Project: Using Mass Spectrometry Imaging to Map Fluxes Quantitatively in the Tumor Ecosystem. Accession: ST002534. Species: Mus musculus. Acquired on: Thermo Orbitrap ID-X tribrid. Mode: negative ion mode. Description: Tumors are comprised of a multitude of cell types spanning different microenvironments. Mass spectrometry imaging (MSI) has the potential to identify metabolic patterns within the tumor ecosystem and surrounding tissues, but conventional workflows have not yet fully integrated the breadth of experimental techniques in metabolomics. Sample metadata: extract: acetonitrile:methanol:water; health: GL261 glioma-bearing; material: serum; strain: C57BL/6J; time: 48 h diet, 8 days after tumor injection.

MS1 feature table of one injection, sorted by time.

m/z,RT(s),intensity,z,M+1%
257.242,769,2.5e3,-,-
298.943,771,2.9e3,-,-
80.965,774,5.6e3,-,-
214.833,774,2.5e3,-,-
78.961,776,9.2e3,-,-
93.009,776,7.3e3,-,-
121.030,776,4.5e3,-,-
255.242,776,4.4e3,-,-
90.971,776,3.9e3,-,-
227.203,778,1.4e4,-,-
91.031,778,1.4e4,1,12
461.867,778,6.0e3,-,-
107.935,778,5.5e3,-,-
194.868,778,3.5e3,-,-
571.833,778,3.4e3,-,-
79.958,778,2.9e3,-,-
130.060,778,2.8e3,-,-
765.833,778,2.7e3,-,-
92.022,778,2.6e3,-,-
234.928,780,2.9e3,-,-
80.965,782,5.5e3,-,-
134.047,782,3.1e3,-,-
68.996,785,9.4e3,-,-
118.993,787,1.2e4,-,-
92.022,787,4.7e3,-,-
89.027,787,2.6e3,-,-
96.960,789,1.4e5,-,-
394.873,789,4.3e3,-,-
350.911,789,3.8e3,-,-
326.866,789,3.7e3,-,-
75.009,789,3.3e3,-,-
351.312,789,2.9e3,-,-
68.996,789,2.7e3,-,-
665.875,789,2.5e3,-,-
94.993,791,1.2e4,-,-
174.965,791,5.3e3,-,-
561.826,791,2.5e3,-,-
174.962,794,2.1e4,-,-
549.854,794,1.0e4,-,-
91.040,794,7.1e3,-,-
